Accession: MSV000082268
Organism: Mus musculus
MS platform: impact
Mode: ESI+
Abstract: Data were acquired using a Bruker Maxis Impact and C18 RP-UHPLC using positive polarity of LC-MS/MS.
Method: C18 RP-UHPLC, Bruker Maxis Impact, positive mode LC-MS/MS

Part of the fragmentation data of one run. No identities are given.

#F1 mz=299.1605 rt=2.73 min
70.0658|9% 84.0442|5% 91.0546|3% 93.0688|4% 98.0596|3% 103.0546|19% 110.0704|3% 112.0861|8% 115.0854|4% 120.0805|100% 121.0843|8% 157.1070|7% 166.0853|3% 228.1034|7% 245.1304|3% 286.1533|4% 287.1483|16% 288.1485|3%

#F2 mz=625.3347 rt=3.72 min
331.9537|1% 351.9582|1% 393.9691|3% 413.9758|2% 415.9733|2% 455.9856|2% 475.9924|3% 477.9886|5% 540.0057|12% 541.0077|2% 558.0153|5% 622.0287|100% 623.0318|23%

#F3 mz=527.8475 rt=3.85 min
70.0655|17% 74.0609|16% 84.0814|23% 86.0972|52% 129.1013|86% 132.1023|30% 169.1342|34% 187.1447|29% 197.1273|17% 199.1795|54% 215.1395|23% 227.1737|15% 233.1500|100% 242.1866|17% 362.2422|21% 382.2454|24% 400.2559|24% 468.3516|18%

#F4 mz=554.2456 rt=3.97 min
462.2690|1% 494.2245|1% 495.2275|1% 500.2161|2% 501.2112|1% 518.2264|9% 519.2311|3% 520.2252|1% 536.2365|27% 537.2371|6% 538.2341|2% 540.2321|1% 545.2421|1% 545.7408|1% 554.2459|100%

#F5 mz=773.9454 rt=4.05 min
126.0215|31% 159.1162|3% 208.0630|4% 300.1249|3% 319.2399|3% 337.2513|19% 338.2560|5% 355.2622|15% 356.2658|4% 450.2662|3% 462.2675|50% 463.2708|15% 464.2686|5% 480.2783|100% 481.2808|30% 482.2778|9% 498.2874|10% 499.2930|3%

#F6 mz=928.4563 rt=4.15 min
284.1376|40% 333.1784|27% 412.1982|80% 413.1988|23% 416.1390|20% 428.1944|20% 487.1809|22% 511.2654|32% 600.2669|36% 616.3102|66% 617.3134|29% 682.3027|18% 699.3302|64% 700.3365|26% 795.3909|23% 812.4152|100% 813.4174|36% 839.3855|27%

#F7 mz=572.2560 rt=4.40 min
129.1000|2% 373.2760|2% 462.2666|8% 480.2767|2% 516.1855|8% 517.1929|3% 534.1963|9% 535.1921|3% 536.2329|4% 537.1951|2% 552.2069|4% 553.2203|2% 554.2432|18% 555.2509|5% 556.2531|2% 570.2195|4% 572.2560|100%

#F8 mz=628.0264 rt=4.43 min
70.0668|19% 86.0973|26% 118.0873|11% 136.0747|100% 169.1316|27% 181.0971|71% 183.1461|15% 197.1277|30% 231.1688|43% 258.1082|12% 264.1324|10% 275.1031|22% 292.1286|64% 293.1310|12% 421.1737|34% 554.2487|14% 559.8365|10% 625.0378|21%

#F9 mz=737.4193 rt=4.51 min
171.0740|8% 183.1487|75% 189.0873|15% 211.1435|68% 212.1481|12% 217.0813|47% 245.1857|18% 251.1488|12% 342.2380|100% 343.2435|16% 461.7352|12% 462.2410|11% 559.2391|9% 566.8012|12% 567.3105|10% 615.3295|19% 615.8280|21% 655.2941|8%

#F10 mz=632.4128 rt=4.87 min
159.1172|7% 161.1321|7% 337.2509|14% 355.2630|100% 356.2666|23% 373.2730|32% 374.2766|6% 429.2291|14% 445.2245|12% 447.2411|35% 448.2438|8% 463.2350|9% 465.2515|55% 466.2531|18% 481.2469|25% 482.2528|8% 483.2578|12% 632.4124|8%

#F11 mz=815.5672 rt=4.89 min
245.1532|10% 253.1586|3% 271.1688|15% 272.1725|3% 285.1846|2% 297.1843|2% 311.2003|2% 317.2263|5% 335.2367|27% 336.2398|7% 353.2473|100% 354.2507|27% 355.2584|6% 371.2580|48% 372.2614|13% 373.2701|4% 389.2686|41% 390.2723|11%

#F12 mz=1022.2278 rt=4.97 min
159.1164|2% 319.2421|1% 337.2520|8% 338.2564|2% 343.2623|2% 355.2627|64% 356.2663|17% 357.2688|2% 373.2734|100% 374.2768|26% 375.2793|4% 391.2838|66% 392.2871|18% 393.2906|3% 817.5826|6% 818.5859|3%

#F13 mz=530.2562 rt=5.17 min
145.0590|5% 395.2904|10% 413.3056|13% 445.2291|19% 446.2236|6% 463.2367|100% 464.2377|24% 465.2523|4% 472.2372|5% 481.2449|29% 482.2517|8% 483.2682|4%

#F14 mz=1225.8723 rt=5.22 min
337.2525|1% 355.2633|52% 356.2665|13% 357.2695|2% 373.2739|100% 374.2772|27% 375.2800|4% 391.2844|8% 392.2877|2% 781.5626|3% 782.5659|2% 799.5729|10% 800.5765|5% 801.5802|1% 817.5838|33% 818.5873|17% 819.5901|5%

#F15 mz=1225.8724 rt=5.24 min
337.2524|1% 355.2631|56% 356.2662|14% 357.2694|2% 373.2737|100% 374.2771|25% 375.2796|3% 391.2843|8% 392.2879|2% 781.5613|3% 782.5649|1% 799.5723|9% 800.5755|4% 801.5791|1% 817.5829|28% 818.5866|14% 819.5896|4%

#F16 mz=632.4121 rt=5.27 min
131.0858|3% 199.1461|4% 245.1570|5% 247.1683|4% 355.2626|100% 356.2685|28% 357.2729|5% 373.2734|12% 374.2745|5% 431.2768|9% 447.2406|19% 448.2396|7% 463.2506|3% 465.2532|54% 466.2533|16% 467.2662|3% 483.2682|12%

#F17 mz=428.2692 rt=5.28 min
107.0859|5% 119.0845|4% 133.0986|7% 147.1154|8% 159.1175|7% 161.1339|7% 199.1492|7% 213.1623|9% 227.1804|7% 245.1523|10% 254.2027|5% 273.1835|6% 337.2516|6% 353.2480|6% 355.2631|100% 356.2647|30% 373.2723|7% 411.2220|10%

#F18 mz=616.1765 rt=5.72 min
289.9411|1% 393.9630|2% 413.9775|1% 415.9762|1% 455.9844|1% 475.9890|1% 477.9883|1% 498.1486|2% 540.0057|5% 555.1689|3% 556.1719|1% 557.1634|39% 558.0209|2% 558.1661|16% 559.1662|3% 572.1440|1% 614.1820|9% 616.1775|100%

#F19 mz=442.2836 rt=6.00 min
159.1169|7% 199.1466|11% 213.1629|12% 222.1270|9% 227.1414|7% 227.1803|7% 231.1317|7% 259.1687|7% 275.2000|8% 337.2534|11% 369.2786|100% 370.2813|26% 387.2914|7% 411.2141|7% 424.2759|6% 429.2261|11% 433.2791|8% 442.2824|13%

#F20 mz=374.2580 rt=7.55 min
81.0709|6% 95.0864|9% 107.0858|4% 112.0286|16% 121.0323|5% 123.1165|4% 131.0017|25% 149.0115|43% 167.0220|23% 197.1190|10% 206.1244|12% 223.0465|11% 243.1403|4% 263.2359|13% 319.1964|17% 337.2040|100% 338.2077|19% 355.2158|17%

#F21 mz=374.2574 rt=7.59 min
81.0664|5% 95.0865|6% 109.1018|5% 112.0285|20% 123.1148|5% 131.0014|29% 133.0987|7% 149.0117|36% 167.0221|13% 197.1214|6% 223.0456|8% 263.2365|7% 319.1930|16% 320.1949|6% 337.2035|100% 338.2067|21% 355.2125|13% 356.2169|5%

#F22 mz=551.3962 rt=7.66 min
123.1151|6% 131.0010|16% 149.0120|19% 167.0214|11% 197.1196|26% 206.1247|36% 243.1420|18% 263.2372|9% 319.1938|17% 337.2050|87% 337.2727|7% 338.2106|17% 355.2154|13% 374.2580|100% 374.7594|55% 375.2617|15% 376.2527|5% 393.2321|8%

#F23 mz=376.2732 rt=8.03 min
83.0839|4% 90.0175|5% 95.0882|5% 112.0271|41% 121.0321|11% 130.9994|24% 135.1164|10% 149.0120|25% 167.0224|17% 223.0480|37% 244.1507|16% 265.2547|7% 321.2094|18% 339.2201|100% 340.2245|16% 357.2295|32% 358.2324|9%

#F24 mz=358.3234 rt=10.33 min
117.9584|4% 203.1426|13% 205.1551|4% 217.1586|5% 219.1744|100% 220.1757|21% 233.1916|4% 259.2054|4% 273.2200|6% 343.2989|19% 344.3062|5%

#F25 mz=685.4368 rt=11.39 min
190.9025|2% 685.4362|100%
